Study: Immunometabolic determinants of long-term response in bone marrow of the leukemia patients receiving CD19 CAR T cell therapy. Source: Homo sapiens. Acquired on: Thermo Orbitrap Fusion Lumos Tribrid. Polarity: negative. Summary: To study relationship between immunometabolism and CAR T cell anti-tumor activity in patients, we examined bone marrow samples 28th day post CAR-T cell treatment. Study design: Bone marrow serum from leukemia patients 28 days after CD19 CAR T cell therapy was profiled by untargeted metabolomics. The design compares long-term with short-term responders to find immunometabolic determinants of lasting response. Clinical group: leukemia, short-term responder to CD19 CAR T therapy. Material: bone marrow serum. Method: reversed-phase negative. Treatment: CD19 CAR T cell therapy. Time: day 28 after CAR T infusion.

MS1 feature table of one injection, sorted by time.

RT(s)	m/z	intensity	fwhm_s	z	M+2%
85	719.9952	1.1e6	5	1	17
85	515.0636	8.5e5	5	1	-
85	711.0018	7.0e5	5	1	21
85	687.0235	5.2e5	5	-	-
85	678.0074	3.7e5	6	-	-
85	265.0308	3.6e5	7	-	-
85	679.0081	3.2e5	8	-	-
85	432.9669	3.0e5	6	-	-
85	741.9772	2.9e5	5	1	-
85	963.0979	2.2e5	6	1	-
86	410.9697	7.9e5	6	1	63
86	432.9514	6.5e5	6	1	40
86	688.0228	5.7e5	6	-	-
86	372.9971	4.8e5	6	-	-
86	373.9965	4.6e5	6	-	-
86	704.0176	4.5e5	5	-	-
86	442.9803	4.0e5	6	1	-
86	166.0180	3.6e5	4	-	-
86	474.9181	3.3e5	5	-	-
86	411.9828	3.3e5	8	-	-
86	710.0057	2.6e5	5	-	-
86	453.9930	2.5e5	4	-	-
86	709.0066	2.4e5	4	-	-
86	203.0673	2.4e5	6	-	-
86	220.9878	2.4e5	5	-	-
86	430.9881	2.3e5	5	-	-
86	451.9410	2.2e5	8	-	-
86	351.0569	9.7e5	4	1	-
86	153.0306	6.1e5	3	-	-
87	146.0823	5.5e5	3	-	-
87	1025.2969	4.8e5	4	1	40
87	426.9645	4.2e5	6	1	35
87	703.0186	3.2e5	5	-	-
87	1035.3252	2.7e5	4	1	-
87	766.9885	2.3e5	4	-	-
87	725.9997	2.1e5	8	-	-
87	705.0136	1.5e6	6	1	23
87	160.8421	1.3e6	4	-	-
87	162.8392	1.2e6	4	-	-
87	205.8397	8.6e5	3	-	-
87	207.8367	8.5e5	5	-	-
87	285.9896	7.9e5	12	-	-
87	714.0081	7.7e5	7	1	-
87	726.9959	7.3e5	5	1	17
87	153.8686	6.2e5	4	-	-
87	295.0051	6.2e5	17	-	-
87	735.9902	5.9e5	6	1	-
87	989.3202	4.5e5	4	1	-
87	448.9465	4.4e5	4	1	78
87	201.8021	4.3e5	5	-	-
87	164.8363	4.0e5	4	-	-
87	155.8657	3.6e5	4	-	-
87	388.9920	3.2e5	6	-	-
87	458.9753	2.8e5	7	-	-
87	174.9561	2.7e5	4	-	-
87	389.9916	2.7e5	6	-	-
87	215.8684	2.4e5	2	-	-
87	209.8338	2.3e5	4	-	-
87	761.0009	2.3e5	4	1	-
87	193.8155	2.1e5	4	-	-
87	225.8974	2.1e5	3	-	-
87	114.9341	2.0e5	23	-	-
88	257.8192	8.0e5	4	-	-
88	255.8222	7.9e5	3	-	-
88	245.0779	6.5e5	2	-	-
88	327.0583	6.3e5	4	-	-
88	116.0353	5.0e5	3	-	-
88	281.0544	4.7e5	2	-	-
88	235.9262	4.0e5	2	-	-
88	198.9364	2.7e5	3	-	-
89	224.9797	1.4e6	3	-	-
89	235.0085	8.0e5	2	-	-
89	565.0030	5.0e5	3	1	-
89	226.9767	4.7e5	4	-	-
89	166.0136	3.7e5	4	-	-
89	521.0392	3.0e5	2	-	-
89	724.0146	2.3e5	5	-	-
89	459.1121	1.5e6	2	1	-
89	124.0152	1.5e6	2	-	-
89	481.0938	1.4e6	3	1	-
89	547.0418	1.3e6	2	-	-
89	671.0573	1.3e6	2	1	-
89	119.0350	1.1e6	3	-	-
89	264.9884	1.0e6	2	-	-
89	649.1225	8.9e5	2	-	-
89	503.0765	7.3e5	2	-	-
89	727.0444	6.2e5	2	-	-
89	671.1062	5.3e5	2	-	-
89	525.0591	4.6e5	2	-	-
89	541.0257	4.2e5	2	1	-
89	286.9705	4.1e5	3	-	-
89	248.9357	3.9e5	3	-	-
89	536.0386	3.7e5	2	-	-
89	711.0495	3.7e5	3	-	-
89	1151.3722	3.6e5	3	-	-
89	501.0332	3.5e5	2	-	-
89	535.0387	3.4e5	2	-	-
89	373.0069	3.4e5	3	-	-
89	454.0181	2.9e5	2	-	-
89	165.0057	2.5e5	3	-	-
89	379.0111	2.3e5	9	-	-
90	183.0160	1.4e6	4	-	-
90	101.0244	1.4e6	3	-	-
90	174.0408	1.1e6	3	-	-
90	391.0014	8.2e5	2	-	-
90	622.1827	6.6e5	2	-	-
90	399.9960	6.2e5	2	-	-
90	580.9982	4.6e5	3	-	-
90	278.1244	4.6e5	2	-	-
90	306.9376	4.4e5	3	-	-
90	116.0717	3.0e5	2	-	-
90	224.0235	5.8e5	2	-	-
90	187.0420	4.9e5	2	-	-
90	257.0279	4.7e5	3	-	-
90	299.9580	3.8e5	3	-	-
90	155.9521	3.5e5	3	-	-
90	424.0364	3.4e5	2	-	-
90	423.0368	3.3e5	2	-	-
90	511.9987	3.1e5	2	-	-
90	304.9352	2.9e5	2	-	-
90	188.9496	2.9e5	4	-	-
90	133.0507	2.9e5	3	-	-
90	271.8759	2.4e5	3	-	-
90	197.0680	2.3e5	3	-	-
90	300.9374	2.1e5	2	-	-
91	157.0119	1.3e6	4	-	-
91	213.8893	1.2e6	2	-	-
91	215.8862	8.8e5	2	-	-
91	257.8192	8.8e5	2	-	-
91	255.8222	8.5e5	2	-	-
91	313.0047	8.3e5	3	-	-
91	268.9782	7.5e5	3	-	-
91	160.8422	7.2e5	2	-	-
91	157.8631	7.0e5	2	-	-
91	125.8732	6.1e5	2	-	-
91	447.0143	5.0e5	3	-	-
91	148.9801	5.0e5	3	-	-
91	334.9867	4.8e5	2	-	-
91	159.8602	4.5e5	2	-	-
91	263.0085	4.4e5	3	-	-
91	401.9539	4.2e5	3	-	-
91	269.8790	4.1e5	2	-	-
91	203.0142	4.0e5	2	-	-
91	269.0878	3.8e5	4	-	-
91	242.9790	3.5e5	3	-	-
91	166.9963	3.4e5	4	-	-
91	127.8702	3.3e5	2	-	-
91	234.9147	3.0e5	3	-	-
91	386.8434	2.5e5	2	-	-
91	171.9469	2.4e5	3	-	-
91	495.9540	2.4e5	3	-	-
91	173.9626	2.2e5	2	-	-
91	307.0350	2.2e5	2	-	-
91	511.9487	2.1e5	2	-	-
91	232.9756	2.1e5	2	-	-
91	114.0271	7.7e5	2	-	-
91	147.0300	6.0e5	4	-	-
91	208.9833	3.1e5	3	-	-
92	175.0248	8.2e5	2	-	-
92	151.0072	6.5e5	3	-	-
92	274.9854	4.8e5	8	-	-
92	385.0551	4.6e5	3	-	-
92	359.9701	3.7e5	3	-	-
92	329.0405	3.3e5	3	-	-
92	337.9881	3.1e5	4	-	-
92	363.0486	2.8e5	2	-	-
92	571.0446	2.3e5	7	-	-
93	349.9886	1.4e6	2	1	-
93	112.0150	1.1e6	2	-	-
93	307.0588	9.4e5	4	-	-
93	111.0088	9.0e5	2	-	-
93	553.0345	8.8e5	6	1	11
93	253.0035	7.7e5	8	-	-
93	328.9933	6.2e5	4	-	-
93	609.0224	4.5e5	5	1	-
93	316.9522	3.3e5	8	-	-
93	393.0590	2.7e5	4	-	-
93	584.0127	2.5e5	8	-	-
93	585.0448	2.0e5	4	-	-
93	465.9907	1.1e6	6	1	8
93	177.0344	1.1e6	5	-	-
93	509.1176	9.2e5	5	1	-
93	631.1136	8.9e5	4	1	-
93	529.0570	8.1e5	5	-	-
93	294.9701	7.3e5	5	-	-
93	412.0732	6.8e5	4	-	-
93	749.0864	6.1e5	4	1	15
93	456.0092	5.6e5	6	-	-
93	457.0433	5.5e5	6	-	-
93	132.0383	4.5e5	5	-	-
93	565.0574	4.1e5	5	1	-
93	662.0435	3.8e5	4	1	-
93	482.0417	3.7e5	4	1	-
93	780.0631	3.3e5	4	-	-
93	322.9247	2.6e5	6	-	-
93	653.0958	2.3e5	4	-	-
93	255.0006	2.3e5	8	-	-
93	133.0445	2.1e5	5	-	-
93	780.0161	2.1e5	4	-	-
94	188.9802	1.4e6	5	-	-
